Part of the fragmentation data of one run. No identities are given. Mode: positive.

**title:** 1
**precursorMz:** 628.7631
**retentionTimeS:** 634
      M/Z        RA
===================
 117.0924         1
 175.1348         2
 186.1233         1
 203.0913         1
 232.1177         1
 249.0603         1
 286.8896         2
 290.1625         2
 313.2051         1
 371.2449         1
 380.2466         2
 447.2957         2
 467.3151         2
 505.3452         2
 539.2834         1
 621.4240         3
 622.4291         1
 628.7634       100
END

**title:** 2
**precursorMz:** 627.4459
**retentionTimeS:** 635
      M/Z        RA
===================
 117.0937        10
 174.0736        12
 203.0955        10
 204.0961        11
 232.1178         9
 328.1775         7
 389.2540        11
 409.7744         8
 438.2906        11
 447.2961        13
 467.3089         9
 525.3480         7
 542.0082        16
 563.3871         8
 621.4243        13
 623.0319        10
 624.0391       100
 625.0393        23
END

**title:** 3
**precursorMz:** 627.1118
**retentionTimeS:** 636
      M/Z        RA
===================
 117.0933         7
 155.0768         9
 174.0749        12
 203.0966         7
 232.1162         9
 313.2012         6
 389.2556         8
 438.2928        14
 447.2962        15
 505.3394         9
 542.0103        12
 563.3807         9
 621.4290         7
 622.4267         6
 623.0317        11
 624.0379       100
 624.3806         9
 625.0310        13
END

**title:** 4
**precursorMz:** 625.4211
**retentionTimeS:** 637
      M/Z        RA
===================
 393.9751         2
 455.9920         2
 475.9976         2
 477.9931         4
 540.0107        10
 558.0237         4
 622.0339       100
 623.0363        24
END

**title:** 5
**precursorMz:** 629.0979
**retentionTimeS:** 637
      M/Z        RA
===================
 174.0723         1
 175.0699         1
 313.2017         1
 331.2123         1
 389.2582         2
 390.2602         1
 409.2800         1
 409.7768         1
 438.2889         2
 447.2960         3
 467.3145         1
 467.8128         1
 496.3362         1
 505.3404         2
 506.3457         1
 563.3774         1
 621.4221         2
 629.0983       100
END

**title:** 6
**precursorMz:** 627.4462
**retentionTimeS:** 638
      M/Z        RA
===================
 117.0908        12
 174.0741        16
 175.1362        11
 203.0966        15
 204.0943        13
 232.1142        18
 261.1392        16
 389.2574        24
 409.2694        26
 409.7731        11
 447.2987        27
 467.3167        13
 496.3289        14
 505.3362        20
 563.3782        15
 621.4266        30
 624.0374       100
 625.0400        17
END

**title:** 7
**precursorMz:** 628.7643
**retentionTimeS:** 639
      M/Z        RA
===================
 117.0904         1
 174.0754         2
 175.0701         1
 186.1243         1
 203.0959         2
 233.1121         1
 313.2026         1
 380.2430         1
 389.2556         1
 438.7936         1
 447.3000         2
 467.3111         1
 467.8094         1
 496.3323         1
 505.3389         2
 563.3810         2
 621.4195         2
 628.7639       100
END

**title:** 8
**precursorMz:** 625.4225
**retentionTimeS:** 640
      M/Z        RA
===================
 393.9731         2
 455.9911         2
 475.9984         2
 477.9927         4
 540.0107        10
 541.0125         2
 558.0210         4
 622.0333       100
 623.0366        24
END

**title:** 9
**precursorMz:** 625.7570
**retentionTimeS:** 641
      M/Z        RA
===================
 331.9580         3
 393.9754         5
 413.9799         3
 415.9738         4
 447.3004         3
 455.9883         3
 475.9984         4
 477.9933         9
 478.9949         3
 540.0096        17
 541.0125         9
 558.0164         8
 559.0239         4
 563.3829         3
 622.0336        89
 623.0374       100
 623.3796         3
 624.0397        17
END

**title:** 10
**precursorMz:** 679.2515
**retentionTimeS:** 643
      M/Z        RA
===================
 270.8724         8
 288.8848         9
 290.8747         5
 292.8758         4
 337.1081        53
 338.1096        13
 365.1396       100
 366.1412        18
 367.1471         4
 677.4120        10
END

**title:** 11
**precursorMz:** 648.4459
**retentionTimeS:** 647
      M/Z        RA
===================
 115.0760         1
 117.0890         2
 175.1353         1
 337.1075        27
 338.1134         6
 380.2457         2
 389.2496         2
 409.2672         2
 438.2840         2
 447.2902         2
 448.3034         1
 467.3091         2
 467.8090         1
 496.8352         1
 505.3339         4
 563.3843         2
 619.4137         1
 648.4467       100
END

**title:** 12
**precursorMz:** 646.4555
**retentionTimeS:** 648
      M/Z        RA
===================
 117.0899        45
 174.0720        26
 186.1246        24
 203.0921        21
 337.1068       100
 389.2597        40
 409.2719        18
 438.2883        34
 438.7911        15
 447.2927        27
 448.2991        16
 467.3132        23
 496.3277        20
 505.3527        19
 525.3552        20
 554.8777        14
 564.3836        15
 621.4190        34
END

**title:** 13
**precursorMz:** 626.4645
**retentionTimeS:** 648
      M/Z        RA
===================
 117.0898         3
 476.9983         3
 478.9921         2
 540.0101         2
 541.0152        10
 542.0103         2
 559.0211         3
 622.0315         2
 623.0351       100
 623.3812         4
 624.0378        23
 624.3763         2
END

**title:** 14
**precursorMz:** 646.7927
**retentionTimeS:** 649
      M/Z        RA
===================
 175.1347        11
 186.1249        14
 203.0935        13
 233.1763        10
 337.1091       100
 380.2467        19
 380.7543        10
 389.2553        13
 409.2705        10
 438.2908        21
 447.2974        29
 448.3013        11
 467.3130        17
 496.3346        25
 505.3422        15
 525.3479        10
 563.3818        15
 621.4291        15
END

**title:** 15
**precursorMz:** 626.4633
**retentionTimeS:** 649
      M/Z        RA
===================
  99.0822         2
 117.0902         5
 175.1359         4
 393.9731         2
 456.9939         3
 477.0016         2
 477.9947         3
 478.9964         3
 540.0110         3
 541.0182        12
 622.0294         3
 623.0355       100
 623.3787         6
 624.0387        25
 624.3906         3
END

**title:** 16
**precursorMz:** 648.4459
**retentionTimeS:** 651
      M/Z        RA
===================
 117.0900         1
 174.0749         1
 331.2139         1
 337.1075         8
 338.1107         1
 380.2474         1
 389.2504         2
 409.2693         2
 438.2874         1
 438.7883         1
 447.2979         2
 467.3133         2
 467.8107         1
 496.3332         1
 505.3347         2
 563.3856         2
 621.4236         2
 648.4453       100
END

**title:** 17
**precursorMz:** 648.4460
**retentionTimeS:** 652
      M/Z        RA
===================
 117.0907         1
 337.1085         8
 371.2439         1
 380.2470         1
 380.7496         1
 389.2539         3
 409.2712         2
 409.7703         1
 438.2913         2
 438.7949         2
 447.2898         2
 467.3087         1
 505.3391         2
 525.3561         1
 525.8610         1
 563.3775         2
 621.4235         2
 648.4464       100
END

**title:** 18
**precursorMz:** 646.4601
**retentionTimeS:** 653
      M/Z        RA
===================
 117.0921        28
 232.1176        49
 313.2039        35
 337.1074       100
 351.2317        29
 371.2449        29
 380.2514        49
 389.2528        52
 409.2673        77
 438.2891        57
 447.2968        74
 467.3121        66
 496.3319        49
 505.3390        81
 554.3705        31
 563.3848        51
 621.4237        77
 622.4268        28
END

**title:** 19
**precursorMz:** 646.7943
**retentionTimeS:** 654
      M/Z        RA
===================
 117.0901        48
 175.1330        41
 186.1267        52
 203.0930        51
 313.2023        45
 337.1075        86
 389.2579       100
 409.2711        86
 429.2841        47
 438.2941        52
 438.7965        46
 447.2944        97
 467.3117        78
 496.3359        64
 505.3383        75
 525.3575        48
 563.3835        67
 621.4204        97
END

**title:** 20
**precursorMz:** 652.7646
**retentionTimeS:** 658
      M/Z        RA
===================
 117.0922         6
 174.0747         6
 249.0690         5
 337.1056       100
 338.1139        23
 365.1475         8
 423.1884         5
 563.3906         5
 621.4116        10
 648.4381         5
 648.7830        18
 649.1124        54
 649.4470        75
 649.7861        30
 650.1228         6
 652.7619         7
END

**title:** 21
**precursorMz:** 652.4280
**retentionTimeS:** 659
      M/Z        RA
===================
 115.0759         4
 175.1390         4
 209.0339         4
 337.1077        61
 338.1128        12
 423.1980         3
 447.2956         3
 503.3161         3
 563.3822         4
 648.1125         5
 648.4455        16
 648.7798        85
 649.0363         5
 649.1139       100
 649.4511        34
 649.7852        14
 650.1227         5
 650.4564         4
END

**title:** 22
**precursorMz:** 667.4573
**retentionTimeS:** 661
      M/Z        RA
===================
 117.0934         4
 175.1300         3
 313.1994         3
 409.2780         5
 438.2917         5
 447.2921         6
 496.3381         3
 525.3560         6
 563.3842         4
 621.4214         6
 667.4590       100
END

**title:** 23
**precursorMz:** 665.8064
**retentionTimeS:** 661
      M/Z        RA
===================
 157.1087        63
 380.2548        68
 389.2553        68
 400.2596        46
 409.2702        60
 447.2885        78
 467.3105        72
 467.8202        46
 496.3382        79
 505.3454        41
 563.3757        60
 583.3917        48
 621.4217       100
 622.4202        51
 663.4788        98
END

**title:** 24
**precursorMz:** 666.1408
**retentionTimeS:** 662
      M/Z        RA
===================
 115.0769        33
 117.0897        34
 313.2022        38
 322.2095        37
 389.2526        73
 409.2696        37
 438.2885        48
 438.7887        40
 447.2978       100
 467.3113        51
 496.8358        31
 505.3368        41
 525.3553        36
 554.3746        55
 564.3874        34
 621.4225        50
 663.4660        33
 664.4792        47
END

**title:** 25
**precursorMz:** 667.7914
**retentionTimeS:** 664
      M/Z        RA
===================
 117.0906         2
 175.1329         1
 186.1262         1
 380.2458         3
 389.2548         2
 409.2696         3
 438.2927         2
 447.2896         2
 467.3157         3
 496.3338         3
 505.3429         2
 525.3572         2
 525.8590         1
 563.3800         2
 564.3883         1
 621.4203         3
 622.4276         1
 667.7913       100
END

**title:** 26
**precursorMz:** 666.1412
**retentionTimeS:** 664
      M/Z        RA
===================
 117.0899        31
 186.1232        38
 351.2308        32
 371.2392        36
 380.2507        74
 389.2538        63
 409.2705        65
 438.2932        65
 438.7916        31
 447.2969       100
 467.3097        67
 467.8080        34
 496.3326        42
 505.3340        63
 525.3542        55
 554.3732        30
 563.3811        42
 621.4238        51
END

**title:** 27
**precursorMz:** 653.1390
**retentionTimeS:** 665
      M/Z        RA
===================
  99.0788         4
 108.0869        22
 115.0767         6
 117.0926        13
 157.1237        12
 166.1253         6
 175.1331         8
 186.1281         5
 233.1761         7
 291.2170         4
 331.1926         4
 337.1078       100
 338.1098         9
 389.2510         8
 447.3002        10
 505.3413         4
 563.3806         9
 621.4297         5
END

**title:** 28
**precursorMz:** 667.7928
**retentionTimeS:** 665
      M/Z        RA
===================
 313.1985         1
 351.2262         1
 380.2459         2
 380.7536         1
 389.2554         2
 409.2692         3
 438.2899         2
 438.7922         2
 447.3004         3
 467.3080         2
 467.8155         2
 496.3370         2
 505.3396         2
 525.3517         1
 563.3823         2
 621.4275         3
 622.4285         1
 667.7917       100
END

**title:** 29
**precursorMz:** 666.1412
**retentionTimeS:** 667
      M/Z        RA
===================
 351.2249        35
 380.2511        37
 380.7561        35
 389.2548        66
 409.2699        62
 409.7742        31
 438.2933       100
 438.7926        31
 447.2956        86
 467.3133        74
 467.8150        38
 496.3264        30
 496.8370        34
 505.3390        72
 525.3516        38
 563.3791        76
 621.4211        59
 622.4270        32
END

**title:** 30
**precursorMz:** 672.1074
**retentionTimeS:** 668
      M/Z        RA
===================
 174.0689         5
 232.1163         5
 247.0475         8
 250.8640         3
 286.8856         6
 307.1104         3
 337.1079         3
 365.1511         4
 447.2940         3
 505.3361         3
 563.3819         5
 667.7935         7
 668.1187        15
 668.4612       100
 668.7954        70
 669.1309        35
 669.4500        12
 669.9427         6
END

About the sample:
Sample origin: Homo sapiens
Instrument: maXis
Preparation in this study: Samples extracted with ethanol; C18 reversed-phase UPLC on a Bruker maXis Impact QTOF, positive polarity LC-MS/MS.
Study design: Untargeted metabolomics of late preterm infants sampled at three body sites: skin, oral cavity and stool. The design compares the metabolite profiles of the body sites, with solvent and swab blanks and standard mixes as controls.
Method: C18 RP-UPLC maXis Impact positive mode
Clinical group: healthy late preterm infant
Material: skin swab
Keywords: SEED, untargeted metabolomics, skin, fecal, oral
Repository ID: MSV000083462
